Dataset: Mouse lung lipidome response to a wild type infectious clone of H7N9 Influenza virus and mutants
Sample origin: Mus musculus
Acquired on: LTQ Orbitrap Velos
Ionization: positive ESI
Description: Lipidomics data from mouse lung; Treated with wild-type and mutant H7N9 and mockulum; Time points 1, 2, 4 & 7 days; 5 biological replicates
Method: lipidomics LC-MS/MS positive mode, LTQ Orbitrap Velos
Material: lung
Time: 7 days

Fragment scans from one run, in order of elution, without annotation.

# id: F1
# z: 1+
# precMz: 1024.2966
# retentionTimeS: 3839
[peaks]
(237.179 89)
(355.161 106)
(389.372 89)
(401.295 85)
(417.300 75)
(551.525 127)
(741.699 90)
(835.874 137)
(836.785 290)
(837.890 90)
(888.043 74)
(897.245 106)
(924.855 79)
(926.061 80)
(942.834 86)
(963.784 229)
(964.954 272)
(965.788 95)
(980.163 86)
(1006.119 999)
(1007.089 453)
(1008.753 85)

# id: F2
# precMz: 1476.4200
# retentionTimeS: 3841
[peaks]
(599.589 303)
(600.559 179)
(601.639 420)
(602.605 176)
(603.735 90)
(848.764 61)
(857.737 73)
(873.571 306)
(874.587 744)
(875.629 999)
(876.566 638)
(877.635 323)
(900.561 161)
(901.670 99)
(1211.016 85)
(1353.372 52)

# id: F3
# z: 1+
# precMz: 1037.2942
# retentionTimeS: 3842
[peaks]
(402.341 253)
(412.395 164)
(430.280 147)
(431.432 178)
(629.810 137)
(640.665 157)
(669.008 192)
(698.317 223)
(743.959 143)
(797.905 158)
(918.959 142)
(923.859 132)
(974.149 250)
(977.111 263)
(978.011 210)
(980.246 212)
(983.003 198)
(992.052 460)
(993.105 140)
(1009.102 153)
(1019.173 479)
(1020.039 999)

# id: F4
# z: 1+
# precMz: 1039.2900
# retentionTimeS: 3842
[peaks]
(637.565 119)
(661.831 110)
(678.810 149)
(731.978 106)
(757.478 146)
(782.147 124)
(824.988 106)
(835.865 283)
(898.823 109)
(952.483 216)
(962.750 109)
(975.822 141)
(980.953 213)
(982.204 148)
(986.528 156)
(994.911 178)
(996.309 171)
(1003.303 133)
(1009.821 218)
(1021.009 999)
(1022.036 805)
(1022.776 123)

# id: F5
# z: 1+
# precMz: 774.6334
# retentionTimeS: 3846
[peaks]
(184.019 999)
(390.280 83)
(633.696 649)
(731.589 167)
(756.803 114)

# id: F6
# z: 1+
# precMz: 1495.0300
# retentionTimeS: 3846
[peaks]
(599.664 221)
(733.635 193)
(734.671 320)
(735.690 93)
(748.808 115)
(760.707 151)
(761.870 121)
(853.552 140)
(869.461 107)
(871.663 145)
(877.500 393)
(878.523 549)
(879.587 88)
(880.681 110)
(895.614 793)
(896.506 999)
(897.451 103)
(903.611 98)
(917.775 77)
(921.559 149)
(1436.141 130)
(1477.238 103)

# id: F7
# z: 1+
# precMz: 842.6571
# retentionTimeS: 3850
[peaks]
(183.963 999)
(657.660 218)
(757.652 43)
(824.869 61)

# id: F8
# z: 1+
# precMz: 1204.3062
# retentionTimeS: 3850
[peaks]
(282.081 574)
(341.029 949)
(371.322 999)
(382.329 240)
(430.238 331)
(446.150 389)
(461.404 258)
(545.681 242)
(583.776 249)
(754.744 333)
(817.722 263)
(841.868 282)
(859.443 278)
(920.707 271)
(948.802 316)
(986.726 344)
(1067.865 288)
(1146.182 422)
(1147.460 350)
(1159.847 392)
(1168.926 254)
(1187.258 714)

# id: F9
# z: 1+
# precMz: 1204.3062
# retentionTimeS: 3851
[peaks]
(266.973 228)
(281.088 130)
(325.053 129)
(341.055 286)
(355.141 453)
(371.156 299)
(429.097 578)
(445.149 211)
(503.211 277)
(577.571 279)
(868.039 149)
(889.774 270)
(893.260 153)
(1123.257 355)
(1133.078 140)
(1140.575 157)
(1144.219 439)
(1145.036 507)
(1146.004 354)
(1179.724 181)
(1186.307 999)
(1187.188 303)

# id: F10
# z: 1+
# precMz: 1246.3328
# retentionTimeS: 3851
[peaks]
(547.596 592)
(599.557 331)
(663.550 280)
(677.514 998)
(717.579 245)
(772.214 393)
(826.829 514)
(840.740 686)
(900.918 255)
(940.988 252)
(971.241 330)
(973.165 388)
(998.186 291)
(1000.817 385)
(1032.096 457)
(1038.237 789)
(1124.159 423)
(1133.062 402)
(1137.152 377)
(1187.150 938)
(1188.181 346)
(1230.244 999)

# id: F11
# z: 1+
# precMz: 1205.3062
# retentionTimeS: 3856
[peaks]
(341.031 215)
(342.120 330)
(343.071 273)
(355.141 375)
(372.114 147)
(431.207 200)
(445.280 216)
(446.215 606)
(602.505 182)
(670.784 184)
(877.532 166)
(944.691 148)
(951.013 145)
(987.069 261)
(1077.060 178)
(1117.751 237)
(1133.316 155)
(1135.629 177)
(1146.412 178)
(1148.332 193)
(1160.129 218)
(1189.172 999)

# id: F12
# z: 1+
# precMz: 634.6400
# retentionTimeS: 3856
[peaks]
(95.085 43)
(97.101 60)
(252.267 109)
(253.271 116)
(264.267 830)
(265.271 951)
(266.274 246)
(268.298 999)
(282.278 162)
(283.281 185)
(284.284 52)
(286.309 45)
(616.636 119)

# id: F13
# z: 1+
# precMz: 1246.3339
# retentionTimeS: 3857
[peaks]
(342.246 341)
(563.629 486)
(621.674 862)
(711.366 363)
(733.526 425)
(776.856 665)
(814.015 469)
(823.889 999)
(824.834 365)
(881.608 855)
(952.021 542)
(979.271 296)
(1005.038 434)
(1014.156 649)
(1054.778 297)
(1115.998 425)
(1165.410 534)
(1183.105 820)
(1199.859 333)
(1202.935 315)
(1228.158 796)
(1229.055 814)

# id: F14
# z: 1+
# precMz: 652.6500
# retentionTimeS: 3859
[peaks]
(607.462 87)
(634.717 999)
(635.606 72)

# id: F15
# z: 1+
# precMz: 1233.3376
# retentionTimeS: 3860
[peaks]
(340.949 265)
(698.841 316)
(745.764 400)
(768.779 236)
(810.598 284)
(823.887 999)
(824.653 304)
(837.125 328)
(847.794 335)
(852.438 325)
(856.943 490)
(954.051 353)
(979.295 252)
(980.475 355)
(996.532 266)
(1002.059 454)
(1086.413 416)
(1133.131 607)
(1170.073 390)
(1173.647 699)
(1180.180 323)
(1215.279 437)

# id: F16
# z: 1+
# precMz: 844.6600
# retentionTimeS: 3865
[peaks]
(184.014 999)
(184.994 209)
(185.976 66)
(194.961 97)
(562.581 78)
(587.631 102)
(588.590 221)
(589.530 48)
(590.591 57)
(632.818 50)
(650.846 43)
(659.670 880)
(703.764 101)
(781.762 43)
(784.836 113)
(785.666 204)
(786.818 56)
(799.875 52)
(801.749 52)
(826.032 130)
(826.846 266)

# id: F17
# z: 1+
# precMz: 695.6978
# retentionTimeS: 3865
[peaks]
(311.383 114)
(438.382 582)
(439.379 641)
(440.433 80)
(443.203 81)
(551.373 67)
(552.632 197)
(571.499 722)
(597.584 308)
(607.319 115)
(632.649 379)
(635.483 82)
(638.871 82)
(639.566 78)
(647.523 145)
(649.694 114)
(650.631 344)
(651.602 113)
(660.624 165)
(663.505 65)
(677.696 999)
(678.685 244)

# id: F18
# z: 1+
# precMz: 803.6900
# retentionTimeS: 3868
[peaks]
(184.051 999)
(185.053 167)
(662.780 176)
(784.828 74)
(785.793 167)

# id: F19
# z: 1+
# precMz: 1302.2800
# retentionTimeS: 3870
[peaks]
(602.629 137)
(671.287 150)
(800.937 139)
(823.536 158)
(833.035 149)
(838.959 239)
(862.887 127)
(876.977 119)
(899.972 181)
(994.976 999)
(995.889 227)
(1037.653 116)
(1045.067 124)
(1088.566 170)
(1139.710 177)
(1171.432 207)
(1242.177 517)
(1248.008 120)
(1255.849 118)
(1274.329 140)
(1284.180 331)
(1285.136 393)

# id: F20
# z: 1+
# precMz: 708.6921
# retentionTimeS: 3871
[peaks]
(184.072 293)
(185.076 73)
(495.263 543)
(551.325 999)
(607.387 652)
(663.449 152)

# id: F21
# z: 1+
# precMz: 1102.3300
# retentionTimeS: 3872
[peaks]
(163.059 52)
(223.062 54)
(237.078 999)
(238.078 223)
(239.074 152)
(311.096 54)

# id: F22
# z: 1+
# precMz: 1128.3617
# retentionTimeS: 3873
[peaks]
(311.228 104)
(429.258 123)
(504.277 71)
(743.707 108)
(858.763 81)
(926.056 73)
(957.896 76)
(997.142 78)
(998.240 182)
(1000.235 82)
(1047.931 102)
(1051.298 71)
(1052.353 999)
(1066.178 72)
(1076.299 67)
(1080.474 119)
(1083.622 649)
(1084.716 492)
(1093.046 78)
(1110.991 201)
(1112.125 195)
(1113.302 69)

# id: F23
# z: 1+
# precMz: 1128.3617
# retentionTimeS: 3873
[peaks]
(311.168 44)
(498.483 58)
(506.358 45)
(577.367 53)
(633.611 46)
(719.804 47)
(760.594 49)
(803.759 55)
(835.864 93)
(871.571 47)
(872.681 54)
(912.231 51)
(1050.718 123)
(1051.471 999)
(1068.164 53)
(1083.760 823)
(1110.108 220)
(1111.212 196)

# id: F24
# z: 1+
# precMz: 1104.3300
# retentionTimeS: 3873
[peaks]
(163.060 67)
(223.062 63)
(237.078 999)
(238.078 370)
(239.074 363)
(240.075 51)
(313.095 43)

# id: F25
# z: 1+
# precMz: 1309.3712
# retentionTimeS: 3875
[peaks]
(281.157 88)
(327.227 54)
(341.105 67)
(355.148 41)
(372.219 49)
(429.180 183)
(430.405 84)
(751.512 58)
(771.803 84)
(809.884 141)
(869.585 51)
(1149.010 51)
(1232.411 120)
(1261.392 999)
(1274.174 81)
(1275.426 343)
(1292.082 167)

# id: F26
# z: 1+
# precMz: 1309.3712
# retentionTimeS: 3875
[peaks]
(267.975 118)
(281.064 108)
(328.055 110)
(341.407 45)
(356.109 91)
(430.189 91)
(591.262 85)
(681.102 94)
(956.690 52)
(1153.222 116)
(1184.144 43)
(1243.049 118)
(1259.110 76)
(1260.282 999)
(1273.382 78)
(1274.394 303)
(1291.336 149)

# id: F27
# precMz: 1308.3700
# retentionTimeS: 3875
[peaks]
(281.103 109)
(355.099 134)
(415.150 73)
(429.181 144)
(447.162 69)
(503.212 219)
(516.260 72)
(702.451 88)
(1010.820 58)
(1034.824 87)
(1052.521 96)
(1063.412 70)
(1070.110 83)
(1105.897 65)
(1148.148 83)
(1249.401 75)
(1257.632 160)
(1258.341 80)
(1259.368 999)
(1260.008 62)
(1273.561 237)
(1290.339 77)

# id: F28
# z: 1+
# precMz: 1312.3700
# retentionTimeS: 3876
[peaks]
(295.217 49)
(355.276 48)
(356.186 174)
(430.983 199)
(506.173 99)
(563.389 116)
(684.804 100)
(818.834 47)
(985.970 125)
(1009.165 97)
(1059.102 64)
(1068.953 115)
(1083.702 106)
(1140.034 70)
(1184.137 130)
(1210.195 107)
(1218.517 67)
(1244.624 191)
(1262.423 361)
(1263.439 999)
(1277.632 271)
(1282.962 68)

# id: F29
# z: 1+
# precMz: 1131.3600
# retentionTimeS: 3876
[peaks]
(429.268 177)
(522.420 98)
(635.429 106)
(755.082 263)
(782.625 93)
(784.101 72)
(798.329 128)
(832.297 126)
(836.670 92)
(869.401 70)
(969.137 80)
(1000.932 96)
(1053.188 337)
(1054.470 999)
(1055.142 90)
(1071.693 131)
(1077.296 128)
(1078.101 92)
(1082.454 143)
(1086.723 77)
(1113.393 89)
(1114.244 88)

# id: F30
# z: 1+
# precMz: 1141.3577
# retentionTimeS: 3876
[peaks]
(483.293 362)
(489.265 253)
(499.443 470)
(531.544 273)
(543.536 254)
(766.206 219)
(779.606 418)
(783.284 468)
(798.868 407)
(817.306 355)
(830.726 274)
(929.571 218)
(932.910 320)
(952.941 310)
(978.176 268)
(1009.934 396)
(1068.549 236)
(1082.002 934)
(1083.341 278)
(1110.149 302)
(1124.063 885)
(1125.190 999)

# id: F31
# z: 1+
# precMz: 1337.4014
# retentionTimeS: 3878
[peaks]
(281.239 265)
(324.936 109)
(328.017 140)
(355.073 642)
(355.842 206)
(371.111 147)
(429.167 898)
(430.219 555)
(445.144 134)
(503.576 256)
(504.333 490)
(577.408 129)
(720.573 121)
(872.918 239)
(1019.098 222)
(1198.292 138)
(1259.666 314)
(1260.501 513)
(1273.585 159)
(1274.598 999)
(1277.921 251)
(1305.059 342)

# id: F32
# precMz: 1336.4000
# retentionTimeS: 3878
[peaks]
(281.066 261)
(325.116 104)
(341.003 334)
(355.124 856)
(371.308 74)
(429.155 999)
(429.885 73)
(431.184 66)
(445.287 119)
(503.059 586)
(577.211 157)
(706.841 75)
(711.932 105)
(1037.436 57)
(1073.052 53)
(1164.279 92)
(1176.193 53)
(1259.438 610)
(1271.187 60)
(1273.511 529)
(1292.554 115)
(1318.489 104)

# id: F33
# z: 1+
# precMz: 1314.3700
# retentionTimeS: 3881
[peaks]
(882.141 129)
(933.136 164)
(1254.294 130)
(1258.915 133)
(1264.105 200)
(1265.338 999)

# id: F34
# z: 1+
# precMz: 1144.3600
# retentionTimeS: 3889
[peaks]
(343.388 183)
(510.452 346)
(513.505 287)
(741.192 222)
(743.653 316)
(779.793 321)
(782.764 210)
(788.744 194)
(818.848 204)
(838.856 256)
(847.750 324)
(883.110 203)
(912.767 349)
(927.198 411)
(1047.300 250)
(1067.362 292)
(1083.790 202)
(1099.333 487)
(1107.897 260)
(1111.124 275)
(1126.144 999)
(1127.219 789)

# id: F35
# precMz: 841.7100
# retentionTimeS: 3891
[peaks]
(184.018 999)
(655.774 91)
(656.670 624)
(756.688 92)
(780.719 63)
(781.730 510)
(782.701 138)
(823.826 297)

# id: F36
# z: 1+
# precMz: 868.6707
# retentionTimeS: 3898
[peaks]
(183.963 999)
(549.602 41)
(683.599 198)
(727.804 52)
(809.718 64)
(810.806 46)
(849.972 41)
(850.864 68)

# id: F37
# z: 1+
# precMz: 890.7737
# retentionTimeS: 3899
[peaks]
(124.999 40)
(146.981 561)
(184.072 999)
(207.996 55)
(685.608 253)
(707.590 473)
(831.586 77)

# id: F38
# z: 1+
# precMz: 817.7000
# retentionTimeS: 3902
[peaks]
(184.000 999)
(185.005 193)
(186.082 44)
(798.810 121)
(799.775 160)

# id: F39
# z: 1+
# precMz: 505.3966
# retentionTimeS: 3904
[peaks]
(143.163 52)
(151.049 56)
(165.108 56)
(253.109 70)
(266.315 62)
(281.138 112)
(282.079 63)
(283.055 145)
(311.170 50)
(313.156 80)
(417.282 106)
(442.402 85)
(445.351 126)
(446.290 50)
(447.365 132)
(451.457 57)
(459.382 79)
(460.283 605)
(469.437 62)
(487.399 999)
(488.351 376)
(497.125 53)

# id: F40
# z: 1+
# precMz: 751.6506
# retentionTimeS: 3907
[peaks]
(184.094 166)
(361.264 77)
(364.286 199)
(365.181 177)
(387.290 85)
(388.351 87)
(390.253 280)
(391.292 270)
(608.760 128)
(610.625 147)
(611.607 69)
(627.612 999)
(628.686 94)
(649.653 340)
(653.671 100)
(667.627 105)
(691.554 69)
(695.613 88)
(705.680 92)
(706.571 826)
(708.584 103)
(733.655 541)

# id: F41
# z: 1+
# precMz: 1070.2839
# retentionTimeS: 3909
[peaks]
(237.025 999)
(267.004 47)
(281.018 79)
(311.017 179)
(341.041 90)
(355.058 190)
(371.080 127)
(385.099 72)
(429.148 121)
(445.158 73)
(459.120 98)
(503.099 72)
(519.226 51)
(533.214 55)
(607.188 63)
(681.305 53)
(755.236 48)
(1052.079 57)

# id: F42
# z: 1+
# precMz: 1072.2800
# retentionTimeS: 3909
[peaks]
(223.062 54)
(237.078 999)
(238.079 235)
(239.074 142)
(311.097 54)

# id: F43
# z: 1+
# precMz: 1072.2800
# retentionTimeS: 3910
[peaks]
(236.989 999)
(237.993 347)
(239.072 164)
(267.010 93)
(281.033 73)
(311.074 166)
(312.076 58)
(341.015 59)
(355.226 194)
(356.149 84)
(371.113 67)
(372.155 42)
(385.113 45)
(429.089 53)
(430.116 88)
(431.113 45)
(444.961 49)
(459.087 54)
(608.285 58)
(683.244 69)
(1054.027 76)

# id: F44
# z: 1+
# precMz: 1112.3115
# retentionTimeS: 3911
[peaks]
(402.166 146)
(475.530 124)
(705.873 161)
(758.949 114)
(784.645 143)
(808.520 145)
(810.660 124)
(824.904 112)
(837.830 130)
(952.200 165)
(955.841 171)
(977.896 224)
(984.141 139)
(1037.283 149)
(1050.075 551)
(1054.479 124)
(1067.042 176)
(1069.019 113)
(1070.467 158)
(1077.365 131)
(1095.045 999)
(1096.015 366)

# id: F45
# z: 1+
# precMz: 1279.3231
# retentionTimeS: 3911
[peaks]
(282.998 226)
(325.099 279)
(341.067 598)
(355.224 307)
(356.230 467)
(371.219 840)
(429.162 999)
(430.193 569)
(445.172 788)
(447.236 256)
(503.295 205)
(519.297 237)
(520.132 222)
(521.173 333)
(754.002 388)
(961.830 241)
(978.430 210)
(982.039 265)
(1014.795 212)
(1112.968 223)
(1235.188 263)
(1263.606 634)

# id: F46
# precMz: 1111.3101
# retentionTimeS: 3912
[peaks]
(485.425 120)
(501.478 90)
(506.342 93)
(770.730 91)
(837.826 224)
(838.789 177)
(839.759 118)
(859.760 97)
(866.964 104)
(909.198 110)
(917.766 88)
(962.012 81)
(995.915 204)
(1048.201 93)
(1049.176 149)
(1051.218 262)
(1051.951 172)
(1053.982 87)
(1064.991 136)
(1076.147 220)
(1093.027 999)
(1094.119 815)

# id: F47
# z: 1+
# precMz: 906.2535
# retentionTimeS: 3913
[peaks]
(149.044 494)
(167.054 110)
(184.072 51)
(221.083 627)
(225.042 416)
(239.094 289)
(266.997 55)
(281.050 372)
(285.008 319)
(295.101 48)
(299.060 492)
(341.016 537)
(344.975 84)
(355.068 999)
(359.027 854)
(400.983 129)
(415.035 177)
(418.994 69)
(429.087 302)
(475.002 44)

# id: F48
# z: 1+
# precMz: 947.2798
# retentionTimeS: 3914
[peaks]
(562.771 65)
(600.681 60)
(603.721 141)
(645.688 51)
(664.580 145)
(708.198 53)
(725.331 59)
(743.746 65)
(786.753 64)
(819.616 59)
(820.827 58)
(829.780 115)
(847.804 57)
(865.862 69)
(882.824 87)
(883.893 999)
(886.812 130)
(900.929 106)
(901.888 212)
(928.083 61)
(929.012 173)
(930.000 110)

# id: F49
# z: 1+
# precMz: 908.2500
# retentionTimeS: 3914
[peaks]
(149.044 821)
(167.054 180)
(221.083 909)
(222.083 218)
(225.042 607)
(239.094 411)
(281.050 450)
(285.008 388)
(299.060 574)
(300.061 188)
(301.057 225)
(341.016 614)
(342.016 260)
(343.015 245)
(355.068 999)
(356.068 463)
(357.066 517)
(359.027 920)
(360.027 405)
(361.024 486)
(429.086 205)
(431.085 259)

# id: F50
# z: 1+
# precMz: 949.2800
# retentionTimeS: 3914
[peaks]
(509.379 191)
(589.437 198)
(623.835 208)
(640.433 162)
(654.631 167)
(676.678 375)
(692.471 267)
(693.431 225)
(713.630 166)
(745.689 233)
(818.705 238)
(837.852 421)
(838.864 999)
(864.936 632)
(867.924 571)
(885.891 308)
(889.953 188)
(898.079 350)
(903.906 217)
(930.804 226)
(931.843 626)
(933.817 246)

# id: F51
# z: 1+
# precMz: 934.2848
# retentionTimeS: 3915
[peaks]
(355.144 220)
(429.230 216)
(578.615 258)
(605.922 152)
(606.631 304)
(631.639 195)
(632.614 369)
(633.520 300)
(634.499 150)
(635.551 146)
(725.429 139)
(831.776 119)
(852.895 185)
(870.805 999)
(871.751 336)
(873.808 186)
(874.725 276)
(875.867 127)
(888.861 357)
(891.648 130)
(915.946 678)
(917.000 394)

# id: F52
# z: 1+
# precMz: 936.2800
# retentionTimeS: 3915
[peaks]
(304.084 168)
(306.020 253)
(605.652 215)
(606.567 470)
(608.664 255)
(633.653 285)
(634.618 999)
(635.363 330)
(653.740 237)
(683.493 273)
(684.469 298)
(832.820 154)
(871.141 167)
(872.830 619)
(875.681 140)
(891.074 141)
(892.023 174)
(899.806 350)
(904.910 143)
(917.803 736)
(918.809 732)
(919.864 195)

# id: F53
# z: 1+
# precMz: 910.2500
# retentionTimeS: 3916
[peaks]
(149.044 966)
(221.083 810)
(223.079 377)
(225.041 647)
(239.094 429)
(281.049 322)
(283.046 291)
(285.008 367)
(287.005 328)
(299.060 448)
(301.057 453)
(341.016 405)
(343.014 647)
(355.068 703)
(356.069 661)
(357.065 999)
(358.066 355)
(359.027 624)
(360.027 447)
(361.024 935)
(362.024 310)
(431.084 396)

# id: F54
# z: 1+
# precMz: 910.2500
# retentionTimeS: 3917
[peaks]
(267.116 79)
(269.007 52)
(281.110 90)
(282.148 66)
(283.074 86)
(341.072 168)
(342.037 153)
(343.048 236)
(344.024 74)
(345.107 69)
(355.110 268)
(356.134 282)
(357.116 495)
(358.109 156)
(359.134 126)
(429.129 430)
(430.177 520)
(431.156 999)
(432.143 486)
(433.123 408)
(505.288 74)
(893.258 169)

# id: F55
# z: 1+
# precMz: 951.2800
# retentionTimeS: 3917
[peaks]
(259.174 362)
(495.479 408)
(577.760 376)
(588.452 398)
(602.480 471)
(615.437 556)
(641.595 345)
(666.523 454)
(719.793 414)
(761.828 407)
(818.380 392)
(838.713 398)
(839.797 381)
(851.654 879)
(865.808 732)
(866.690 939)
(877.042 360)
(905.797 569)
(919.931 495)
(923.977 379)
(932.793 825)
(933.942 999)

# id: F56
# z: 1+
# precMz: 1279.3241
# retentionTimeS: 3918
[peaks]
(355.111 999)
(356.148 227)
(371.159 226)
(372.202 225)
(429.039 265)
(430.104 220)
(445.114 532)
(446.043 398)
(503.349 160)
(519.295 278)
(520.168 301)
(620.288 149)
(623.273 161)
(664.169 153)
(1108.122 181)
(1155.907 236)
(1178.281 166)
(1201.797 169)
(1220.088 166)
(1220.898 386)
(1222.386 226)
(1262.303 331)

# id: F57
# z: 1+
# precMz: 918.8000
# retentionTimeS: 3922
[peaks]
(573.482 71)
(575.598 57)
(577.648 80)
(591.601 51)
(599.708 111)
(601.630 42)
(603.586 42)
(617.566 57)
(837.941 51)
(855.830 999)
(856.673 43)
(859.707 44)
(873.903 41)
(900.893 281)

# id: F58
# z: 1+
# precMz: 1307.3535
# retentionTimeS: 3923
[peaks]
(313.359 131)
(417.153 134)
(426.149 143)
(445.215 177)
(606.650 122)
(724.537 187)
(756.515 191)
(839.974 147)
(938.705 134)
(999.825 310)
(1022.175 132)
(1076.918 123)
(1100.187 163)
(1145.392 154)
(1149.260 177)
(1206.136 175)
(1244.497 187)
(1247.278 415)
(1249.541 223)
(1273.045 128)
(1289.151 999)
(1290.092 317)

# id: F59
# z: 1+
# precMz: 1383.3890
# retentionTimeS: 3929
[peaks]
(1052.995 704)
(1297.153 739)
(1310.415 999)
(1366.423 561)
(1368.116 129)

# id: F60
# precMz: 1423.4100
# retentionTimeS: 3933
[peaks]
(549.713 398)
(574.607 510)
(602.658 887)
(768.948 108)
(803.009 241)
(822.608 749)
(837.142 472)
(848.427 999)
(849.717 731)
(873.785 795)
(874.750 996)
(1270.322 224)
(1380.175 987)
(1385.138 304)
(1405.488 765)
